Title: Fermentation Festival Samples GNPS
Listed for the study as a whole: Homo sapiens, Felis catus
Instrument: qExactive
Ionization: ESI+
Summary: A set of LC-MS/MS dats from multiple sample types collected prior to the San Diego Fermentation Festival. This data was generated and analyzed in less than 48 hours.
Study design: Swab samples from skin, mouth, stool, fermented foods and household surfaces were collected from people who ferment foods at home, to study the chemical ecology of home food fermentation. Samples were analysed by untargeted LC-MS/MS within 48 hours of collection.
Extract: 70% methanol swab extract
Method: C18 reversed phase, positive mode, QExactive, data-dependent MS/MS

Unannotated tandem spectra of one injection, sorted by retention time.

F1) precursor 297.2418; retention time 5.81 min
dominant, 70-100%:
153.127 / 183.138
major, 30-70%:
135.117
minor, 10-30%:
107.086 / 109.101 / 121.101 / 123.117 / 169.158 / 233.226 / 251.236 / 261.221 / 279.232
trace, 0-10%:
111.081 / 131.085 / 135.080 / 137.132 / 141.127 / 149.096 / 149.132 / 151.148 / 163.111 / 243.211

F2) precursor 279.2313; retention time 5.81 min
dominant, 70-100%:
153.127
major, 30-70%:
107.086 / 109.101 / 121.101 / 135.117 / 279.231
minor, 10-30%:
111.081 / 123.117 / 131.086 / 133.101 / 137.132 / 149.096 / 149.132 / 183.138 / 233.226 / 243.210 / 261.221
trace, 0-10%:
119.086 / 135.080 / 159.117 / 219.211 / 251.236

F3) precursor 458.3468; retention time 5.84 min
dominant, 70-100%:
121.065 / 133.086 / 165.091
major, 30-70%:
247.205 / 291.231
minor, 10-30%:
147.080 / 177.112 / 209.117 / 315.180
trace, 0-10%:
149.096 / 227.127 / 271.153

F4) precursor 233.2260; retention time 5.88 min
dominant, 70-100%:
121.101 / 135.117 / 233.226
minor, 10-30%:
107.086 / 109.101 / 137.132 / 149.132 / 151.148
trace, 0-10%:
123.117 / 163.148 / 165.164 / 177.163 / 187.111 / 191.179

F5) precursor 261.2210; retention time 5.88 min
dominant, 70-100%:
261.221
major, 30-70%:
243.210
minor, 10-30%:
107.086 / 109.101 / 121.101 / 131.085 / 135.117 / 137.132 / 147.117 / 149.132 / 159.117 / 161.132 / 163.112 / 163.148 / 173.132 / 233.225
trace, 0-10%:
119.086 / 123.117 / 133.101 / 145.101 / 175.148 / 187.148

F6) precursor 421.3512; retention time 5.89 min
dominant, 70-100%:
133.086
minor, 10-30%:
177.112 / 239.148
trace, 0-10%:
111.117 / 151.097 / 180.989 / 195.123

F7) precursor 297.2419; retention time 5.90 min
dominant, 70-100%:
121.101
major, 30-70%:
107.086 / 109.101 / 135.117 / 149.132 / 167.143 / 233.226
minor, 10-30%:
123.117 / 137.132 / 151.148 / 183.138 / 243.210 / 261.221
trace, 0-10%:
105.070 / 139.075 / 149.096 / 153.091 / 159.116 / 163.148 / 177.163 / 251.236 / 279.230

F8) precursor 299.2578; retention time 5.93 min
dominant, 70-100%:
109.101 / 123.117
major, 30-70%:
111.117 / 121.101 / 135.117 / 147.117 / 149.132 / 163.148 / 245.226 / 263.236
minor, 10-30%:
107.086 / 119.085 / 133.101 / 137.132 / 151.148 / 161.132 / 163.039 / 165.164 / 175.148 / 189.163 / 235.242 / 253.252

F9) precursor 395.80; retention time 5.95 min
dominant, 70-100%:
133.086
minor, 10-30%:
134.089 / 177.112 / 195.122 / 196.126
trace, 0-10%:
102.068 / 107.070 / 151.097 / 378.328

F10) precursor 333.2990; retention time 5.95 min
dominant, 70-100%:
151.096
major, 30-70%:
133.086
minor, 10-30%:
107.070

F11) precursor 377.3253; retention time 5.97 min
dominant, 70-100%:
133.086
major, 30-70%:
195.123
minor, 10-30%:
107.071 / 151.096 / 177.112
trace, 0-10%:
111.117

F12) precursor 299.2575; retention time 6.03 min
dominant, 70-100%:
141.127
major, 30-70%:
107.086 / 109.101 / 123.117
minor, 10-30%:
111.117 / 119.086 / 121.101 / 133.101 / 135.117 / 137.132 / 147.117 / 161.132 / 163.148 / 245.226 / 253.252
trace, 0-10%:
149.132 / 151.112 / 151.148 / 165.127 / 175.149 / 179.143 / 235.241

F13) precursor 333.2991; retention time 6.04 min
dominant, 70-100%:
151.096
major, 30-70%:
133.086
minor, 10-30%:
107.070

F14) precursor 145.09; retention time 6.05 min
dominant, 70-100%:
121.966
major, 30-70%:
122.019
minor, 10-30%:
103.956
trace, 0-10%:
119.385 / 133.443

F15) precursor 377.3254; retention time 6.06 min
dominant, 70-100%:
133.086
major, 30-70%:
195.123
minor, 10-30%:
151.096 / 177.112
trace, 0-10%:
107.071

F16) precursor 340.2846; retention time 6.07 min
dominant, 70-100%:
298.273 / 340.284
minor, 10-30%:
142.159 / 245.226 / 263.236 / 280.263 / 322.273
trace, 0-10%:
109.101 / 111.117 / 119.086 / 121.101 / 123.117 / 133.101 / 135.117 / 137.096 / 147.117 / 149.132 / 161.132 / 163.148 / 172.133 / 175.148 / 318.205

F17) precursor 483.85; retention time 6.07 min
dominant, 70-100%:
133.086
minor, 10-30%:
134.089 / 177.112
trace, 0-10%:
178.115 / 195.122 / 283.174 / 284.178

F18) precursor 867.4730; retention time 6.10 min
dominant, 70-100%:
445.232
minor, 10-30%:
315.096 / 389.169
trace, 0-10%:
179.067 / 259.034 / 333.106 / 343.164 / 371.159

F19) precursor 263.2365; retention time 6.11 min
dominant, 70-100%:
245.226 / 263.237
major, 30-70%:
109.101 / 133.101
minor, 10-30%:
105.070 / 107.086 / 119.086 / 121.101 / 123.117 / 135.117 / 137.132 / 147.117 / 149.132 / 161.132 / 163.148 / 165.164 / 175.148 / 179.179 / 189.163
trace, 0-10%:
151.148 / 203.180 / 219.211

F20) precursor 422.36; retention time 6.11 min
dominant, 70-100%:
133.086 / 180.989
major, 30-70%:
134.089
minor, 10-30%:
152.995 / 162.979 / 177.111
trace, 0-10%:
151.096 / 178.115 / 195.122 / 237.052 / 239.148 / 240.151

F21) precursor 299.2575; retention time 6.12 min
dominant, 70-100%:
109.101 / 111.117 / 245.226
major, 30-70%:
107.086 / 119.086 / 121.101 / 123.117 / 133.101 / 135.117 / 137.132 / 147.117 / 149.132 / 151.112 / 161.132 / 163.148 / 165.127 / 175.148 / 263.236
minor, 10-30%:
105.070 / 155.143 / 179.143 / 189.163

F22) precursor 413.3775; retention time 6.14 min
dominant, 70-100%:
395.367
major, 30-70%:
159.117 / 413.378
minor, 10-30%:
105.070 / 107.086 / 109.101 / 121.101 / 123.117 / 133.101 / 135.117 / 145.101 / 147.117 / 149.132 / 161.132 / 173.132 / 175.148 / 187.148 / 201.163 / 213.164 / 227.179 / 241.195 / 255.210

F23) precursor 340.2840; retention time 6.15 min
dominant, 70-100%:
298.274
major, 30-70%:
280.263 / 340.284
minor, 10-30%:
142.159
trace, 0-10%:
109.102 / 172.133 / 245.226 / 263.237 / 322.274

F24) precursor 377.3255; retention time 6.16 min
dominant, 70-100%:
133.086
major, 30-70%:
195.122
minor, 10-30%:
107.070 / 151.096 / 177.112

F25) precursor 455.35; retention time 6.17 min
dominant, 70-100%:
207.174
major, 30-70%:
229.158 / 233.153 / 437.341 / 455.351
minor, 10-30%:
189.163 / 247.169
trace, 0-10%:
133.086 / 133.101 / 135.117 / 215.143 / 231.174 / 419.329

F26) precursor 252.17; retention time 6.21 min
dominant, 70-100%:
161.065 / 252.166
minor, 10-30%:
233.069
trace, 0-10%:
139.052 / 207.054

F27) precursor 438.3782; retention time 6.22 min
dominant, 70-100%:
133.086
minor, 10-30%:
177.112 / 239.149
trace, 0-10%:
151.096 / 195.122

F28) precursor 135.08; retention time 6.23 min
dominant, 70-100%:
107.049 / 135.080
minor, 10-30%:
107.086
trace, 0-10%:
105.045

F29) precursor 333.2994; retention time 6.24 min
dominant, 70-100%:
151.096
major, 30-70%:
133.086
minor, 10-30%:
107.071

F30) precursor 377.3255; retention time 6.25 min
dominant, 70-100%:
133.086
major, 30-70%:
195.123
minor, 10-30%:
107.070 / 151.096 / 177.112

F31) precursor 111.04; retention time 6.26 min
dominant, 70-100%:
111.081
major, 30-70%:
111.092
minor, 10-30%:
111.044 / 111.056

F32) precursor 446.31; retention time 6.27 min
dominant, 70-100%:
207.065
major, 30-70%:
179.070
minor, 10-30%:
225.075 / 281.138
trace, 0-10%:
125.060 / 197.080

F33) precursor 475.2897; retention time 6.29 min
dominant, 70-100%:
187.023
major, 30-70%:
141.018 / 159.029 / 169.013
minor, 10-30%:
123.008 / 215.018
trace, 0-10%:
225.076 / 243.086

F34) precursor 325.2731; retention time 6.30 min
dominant, 70-100%:
109.101 / 325.271
major, 30-70%:
121.101 / 123.117 / 135.117 / 153.127 / 307.263
minor, 10-30%:
107.086 / 119.086 / 133.101 / 137.132 / 141.127 / 147.117 / 149.132 / 159.117 / 163.148 / 167.143 / 173.132 / 181.158 / 187.148 / 279.268 / 289.253

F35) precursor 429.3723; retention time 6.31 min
dominant, 70-100%:
393.351
major, 30-70%:
105.070 / 107.086 / 109.101 / 121.101 / 133.101 / 135.117 / 145.101 / 147.117 / 149.132 / 157.101 / 159.117 / 161.132 / 253.195 / 383.367 / 411.363
minor, 10-30%:
111.117 / 119.086 / 123.117 / 187.148 / 239.179 / 310.310

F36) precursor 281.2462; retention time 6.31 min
dominant, 70-100%:
109.101
major, 30-70%:
123.117 / 133.101 / 147.117 / 161.132 / 245.226
minor, 10-30%:
105.070 / 107.086 / 111.117 / 119.086 / 121.101 / 135.117 / 137.096 / 137.132 / 149.132 / 151.112 / 151.148 / 163.148 / 175.148 / 183.078 / 189.163 / 263.236

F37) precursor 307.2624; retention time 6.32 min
dominant, 70-100%:
109.101 / 121.101
major, 30-70%:
107.070 / 107.086 / 123.117 / 135.117 / 153.127 / 307.262
minor, 10-30%:
119.085 / 133.101 / 137.132 / 147.117 / 149.132 / 163.148 / 173.132 / 191.179 / 289.252
trace, 0-10%:
131.086 / 145.101 / 151.148 / 159.117 / 279.268

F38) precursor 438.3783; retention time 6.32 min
dominant, 70-100%:
133.086
minor, 10-30%:
177.112 / 239.149
trace, 0-10%:
151.096 / 195.122

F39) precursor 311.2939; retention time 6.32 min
dominant, 70-100%:
107.086 / 121.101 / 135.117 / 149.133
major, 30-70%:
109.101 / 111.081 / 111.117 / 123.117 / 125.096 / 135.044 / 139.112 / 153.127 / 161.096 / 163.148 / 177.163 / 191.179 / 275.274
minor, 10-30%:
167.143 / 181.085 / 205.195 / 209.117 / 293.283

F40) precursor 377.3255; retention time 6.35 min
dominant, 70-100%:
133.086
major, 30-70%:
195.123 / 377.321
minor, 10-30%:
151.097 / 157.101 / 159.117
trace, 0-10%:
107.071 / 177.112

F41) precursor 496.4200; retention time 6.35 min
dominant, 70-100%:
133.086
minor, 10-30%:
177.112 / 283.174
trace, 0-10%:
103.039 / 111.117 / 239.148

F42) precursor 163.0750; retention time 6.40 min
dominant, 70-100%:
105.034
major, 30-70%:
139.982 / 163.075
trace, 0-10%:
116.966

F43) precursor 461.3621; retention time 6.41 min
dominant, 70-100%:
153.091
minor, 10-30%:
109.101 / 415.357 / 443.352
trace, 0-10%:
107.086 / 109.065 / 121.101 / 123.117 / 133.101 / 135.117 / 149.132 / 163.148 / 179.107 / 275.273 / 425.345

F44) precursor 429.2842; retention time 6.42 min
dominant, 70-100%:
225.075
major, 30-70%:
179.070 / 197.081
minor, 10-30%:
125.096 / 151.075 / 207.065
trace, 0-10%:
107.086 / 135.080 / 253.143

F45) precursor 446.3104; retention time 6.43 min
dominant, 70-100%:
225.075
minor, 10-30%:
151.075 / 179.070 / 197.081
trace, 0-10%:
125.096 / 207.065 / 243.086 / 253.143

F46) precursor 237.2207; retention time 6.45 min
dominant, 70-100%:
135.117 / 219.210 / 237.221
major, 30-70%:
107.086 / 109.101 / 121.101 / 123.117 / 149.132 / 163.148
minor, 10-30%:
111.081 / 111.117 / 137.132 / 177.164
trace, 0-10%:
113.096 / 125.096 / 127.112 / 139.112 / 151.148 / 153.091 / 153.127

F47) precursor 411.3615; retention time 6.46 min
dominant, 70-100%:
411.361
major, 30-70%:
393.351
minor, 10-30%:
157.101 / 159.117
trace, 0-10%:
107.086 / 109.101 / 121.101 / 123.117 / 133.101 / 135.117 / 145.101 / 147.116 / 171.117 / 175.111 / 185.132 / 197.132 / 199.148 / 211.148 / 225.163 / 229.159 / 239.179 / 253.195

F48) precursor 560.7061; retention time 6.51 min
dominant, 70-100%:
283.263
major, 30-70%:
133.086 / 284.267
trace, 0-10%:
109.101 / 177.113 / 227.128

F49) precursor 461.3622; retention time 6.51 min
dominant, 70-100%:
153.091 / 379.335 / 425.341
major, 30-70%:
107.086 / 109.101 / 133.101 / 135.116 / 145.101 / 159.117 / 183.117 / 185.132 / 199.148 / 213.164 / 225.164 / 239.179 / 285.184 / 397.347 / 407.330 / 443.353
minor, 10-30%:
161.133 / 197.132 / 211.148

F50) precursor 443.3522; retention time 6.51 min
dominant, 70-100%:
239.179 / 379.336
major, 30-70%:
107.086 / 133.101 / 135.117 / 145.101 / 147.116 / 157.101 / 159.117 / 161.132 / 171.116 / 183.117 / 185.132 / 197.132 / 199.148 / 211.148 / 213.164 / 225.163 / 285.185 / 407.330 / 425.341
minor, 10-30%:
397.347

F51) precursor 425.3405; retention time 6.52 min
dominant, 70-100%:
239.179 / 379.336 / 425.345
major, 30-70%:
107.086 / 109.101 / 133.101 / 135.117 / 145.101 / 149.132 / 157.101 / 159.117 / 161.132 / 171.116 / 183.117 / 185.132 / 197.132 / 199.148 / 211.148 / 213.163 / 225.163 / 285.184 / 407.332

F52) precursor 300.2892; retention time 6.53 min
dominant, 70-100%:
111.117
major, 30-70%:
100.076 / 107.086 / 109.101 / 111.081 / 114.092 / 121.101 / 135.117 / 149.132 / 247.242 / 282.278 / 300.289
minor, 10-30%:
123.117 / 125.096 / 125.133 / 128.107 / 139.111 / 142.122 / 163.148 / 177.163 / 240.268 / 265.253

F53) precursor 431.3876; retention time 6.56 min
dominant, 70-100%:
395.368
major, 30-70%:
107.086 / 109.101 / 121.101 / 133.101 / 135.117 / 145.101 / 147.117 / 159.117 / 161.132 / 241.195 / 255.210 / 413.384
minor, 10-30%:
123.117 / 149.132 / 163.111 / 173.132 / 175.148 / 199.148 / 227.179 / 247.242 / 287.272

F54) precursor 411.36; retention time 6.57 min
dominant, 70-100%:
411.362
major, 30-70%:
393.351
minor, 10-30%:
109.101 / 157.101 / 159.117 / 161.132 / 177.127 / 211.148 / 253.195 / 327.078
trace, 0-10%:
105.070 / 107.086 / 121.101 / 133.101 / 145.101 / 147.117 / 171.117 / 175.112 / 185.132 / 197.132 / 199.148 / 225.164

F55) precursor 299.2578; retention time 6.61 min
dominant, 70-100%:
109.101 / 119.086 / 133.101
major, 30-70%:
105.070 / 107.086 / 111.117 / 121.101 / 123.081 / 123.117 / 135.117 / 137.096 / 147.117 / 161.132 / 163.148 / 175.148 / 245.226
minor, 10-30%:
125.096 / 137.133 / 149.133 / 151.111 / 189.164 / 263.237

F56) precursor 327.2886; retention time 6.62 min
dominant, 70-100%:
109.101
major, 30-70%:
107.086 / 111.117 / 121.102 / 123.117 / 133.101 / 169.158 / 273.258
minor, 10-30%:
105.070 / 119.086 / 135.117 / 137.133 / 139.112 / 147.117 / 149.132 / 151.148 / 155.143 / 161.132 / 169.122 / 175.148 / 177.163 / 266.256

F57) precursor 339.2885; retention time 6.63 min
dominant, 70-100%:
339.289
major, 30-70%:
109.101 / 121.101 / 135.117 / 149.133 / 265.252
minor, 10-30%:
107.086 / 111.081 / 111.117 / 123.117 / 137.133 / 139.112 / 163.148 / 247.242
trace, 0-10%:
125.096 / 125.133 / 151.149 / 153.127 / 165.163 / 177.164 / 191.180 / 205.195

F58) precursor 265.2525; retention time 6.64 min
dominant, 70-100%:
121.101 / 135.117 / 265.252
major, 30-70%:
109.101 / 149.132 / 247.242
minor, 10-30%:
107.086 / 111.081 / 111.117 / 123.117 / 137.132 / 151.148 / 163.148 / 165.164
trace, 0-10%:
125.097 / 125.132 / 139.112 / 153.127 / 177.164 / 191.180 / 205.194

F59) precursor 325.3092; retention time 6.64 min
dominant, 70-100%:
121.101 / 135.117 / 149.132
major, 30-70%:
107.086 / 109.101 / 111.081 / 111.117 / 123.117 / 125.096 / 139.112 / 153.127 / 163.148 / 177.163
minor, 10-30%:
137.132 / 167.143 / 181.158 / 191.179 / 205.195 / 219.211 / 289.288
trace, 0-10%:
115.076 / 233.225

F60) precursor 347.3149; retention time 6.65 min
dominant, 70-100%:
133.086 / 151.096
minor, 10-30%:
107.070

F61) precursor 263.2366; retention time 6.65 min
dominant, 70-100%:
245.226 / 263.236
major, 30-70%:
109.101 / 123.117
minor, 10-30%:
105.070 / 107.086 / 119.085 / 121.101 / 133.101 / 135.117 / 137.132 / 147.117 / 149.132 / 161.132 / 163.148 / 165.164 / 175.148 / 189.164
trace, 0-10%:
151.148 / 177.163 / 179.179 / 219.210

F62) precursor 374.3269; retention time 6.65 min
dominant, 70-100%:
121.101 / 135.117 / 247.242 / 265.252 / 339.289
major, 30-70%:
109.101 / 149.132
minor, 10-30%:
107.086 / 111.117 / 123.117 / 151.148 / 163.147 / 165.164
trace, 0-10%:
111.081 / 137.132 / 139.112 / 153.127 / 167.143 / 177.164 / 191.179 / 333.169

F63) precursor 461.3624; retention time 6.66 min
dominant, 70-100%:
443.352
major, 30-70%:
109.101 / 425.341
minor, 10-30%:
107.049 / 107.086 / 111.117 / 119.086 / 121.101 / 123.117 / 133.101 / 135.117 / 145.101 / 147.116 / 149.132 / 159.117 / 161.096 / 161.132 / 189.091 / 285.185 / 301.288 / 397.348 / 407.330
